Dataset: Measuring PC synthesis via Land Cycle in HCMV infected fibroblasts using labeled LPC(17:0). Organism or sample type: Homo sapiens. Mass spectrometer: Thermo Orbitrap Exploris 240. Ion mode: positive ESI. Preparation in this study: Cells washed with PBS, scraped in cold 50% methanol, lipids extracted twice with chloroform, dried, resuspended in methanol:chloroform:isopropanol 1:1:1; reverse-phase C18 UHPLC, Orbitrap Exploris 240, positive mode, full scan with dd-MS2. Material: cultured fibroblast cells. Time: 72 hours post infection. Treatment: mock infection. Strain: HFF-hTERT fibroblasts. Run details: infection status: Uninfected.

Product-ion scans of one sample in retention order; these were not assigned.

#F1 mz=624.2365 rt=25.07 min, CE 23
83.064:999 184.847:795 292.211:865 322.163:819 520.966:825

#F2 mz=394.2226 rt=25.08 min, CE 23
95.044:796 191.198:772 237.263:956 311.696:835 323.031:815 375.346:999

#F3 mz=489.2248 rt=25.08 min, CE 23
70.097:57 76.044:56 91.940:52 178.842:61 308.676:56 337.342:61 404.279:53 406.489:54 489.225:999

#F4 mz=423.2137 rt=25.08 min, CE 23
86.004:64 159.855:55 190.805:52 285.314:58 423.214:999

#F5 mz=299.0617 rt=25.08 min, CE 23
52.990:476 57.978:566 65.047:550 82.981:561 116.019:491 213.799:539 273.201:582 299.062:999

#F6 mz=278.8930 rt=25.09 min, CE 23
50.205:796 66.332:902 70.116:837 71.421:886 79.383:793 133.740:989 141.241:838 142.288:883 157.868:999 271.468:821

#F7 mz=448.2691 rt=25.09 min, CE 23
55.974:859 59.018:964 80.077:912 171.183:999 288.915:930 332.917:988

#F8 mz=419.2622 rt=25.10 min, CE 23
72.101:782 180.147:631 187.938:696 235.891:660 282.905:825 350.891:999

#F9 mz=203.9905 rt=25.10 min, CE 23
50.068:128 88.916:115 149.144:136 157.144:126 188.202:122 203.991:999

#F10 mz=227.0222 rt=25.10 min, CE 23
62.740:959 69.340:859 81.283:932 82.409:808 90.977:870 117.331:967 123.075:945 131.651:999 162.730:869

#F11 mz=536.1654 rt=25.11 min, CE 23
117.990:144 209.027:150 260.280:131 281.052:436 299.062:999 407.041:141 415.036:360 477.893:163 493.407:161 503.108:300

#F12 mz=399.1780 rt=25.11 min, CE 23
51.853:943 52.684:873 73.349:972 102.248:844 109.061:873 121.194:870 141.400:914 268.113:999 321.548:912 321.572:886

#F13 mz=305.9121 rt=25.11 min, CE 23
51.989:868 55.255:707 69.289:804 76.280:999

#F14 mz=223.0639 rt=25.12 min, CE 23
55.664:95 65.544:94 69.739:102 89.152:111 97.399:106 129.941:101 156.594:122 186.500:111 223.064:999

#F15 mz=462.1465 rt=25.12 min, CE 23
125.929:999 165.213:956 271.977:855 397.384:938

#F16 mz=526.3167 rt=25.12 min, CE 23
142.890:837 170.008:816 171.997:767 243.777:801 294.724:999 296.816:781 358.158:763 413.652:810

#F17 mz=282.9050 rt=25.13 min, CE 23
124.873:971 164.990:964 221.102:999

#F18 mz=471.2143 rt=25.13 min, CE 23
65.886:230 69.976:267 90.101:220 117.942:281 193.109:258 256.899:245 387.930:276 471.213:999

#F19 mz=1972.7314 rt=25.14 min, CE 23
241.971:809 306.766:719 325.936:822 494.350:820 829.905:999 835.900:932 944.533:876 1298.534:915

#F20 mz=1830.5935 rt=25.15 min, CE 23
193.184:834 209.200:737 248.036:828 280.868:977 320.110:955 661.855:775 940.433:951 1370.563:999 1639.440:774

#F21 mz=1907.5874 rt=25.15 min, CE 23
190.579:810 193.057:892 378.093:848 398.597:884 542.274:807 657.690:999 707.888:963 1234.330:804

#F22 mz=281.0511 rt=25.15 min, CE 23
86.032:540 109.094:471 134.147:421 281.051:999

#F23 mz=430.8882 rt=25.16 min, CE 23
86.059:334 103.881:366 116.904:306 233.056:403 357.922:319 361.026:999 363.012:310

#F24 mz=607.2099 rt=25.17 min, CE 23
141.109:255 203.085:999 239.096:252 412.905:231 487.931:203 495.128:201 508.716:208

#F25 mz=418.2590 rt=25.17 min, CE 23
55.079:522 119.853:685 350.893:999 370.261:579

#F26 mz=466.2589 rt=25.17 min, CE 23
53.091:847 53.462:910 58.795:999 59.381:964 68.613:868 80.650:968 112.361:965 118.882:882 180.894:852 400.099:874

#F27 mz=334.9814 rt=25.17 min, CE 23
83.087:416 88.978:496 138.183:441 189.993:444 205.024:999 320.332:496

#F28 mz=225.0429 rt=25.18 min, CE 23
54.039:194 57.938:198 171.166:182 199.798:221 202.066:318 225.043:999

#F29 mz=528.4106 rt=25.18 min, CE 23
64.709:918 70.909:833 79.263:894 90.420:934 95.027:999 131.462:910 133.852:890 151.740:880

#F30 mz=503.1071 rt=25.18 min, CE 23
105.922:194 167.056:257 203.085:863 281.051:200 299.062:670 415.036:999 476.740:179
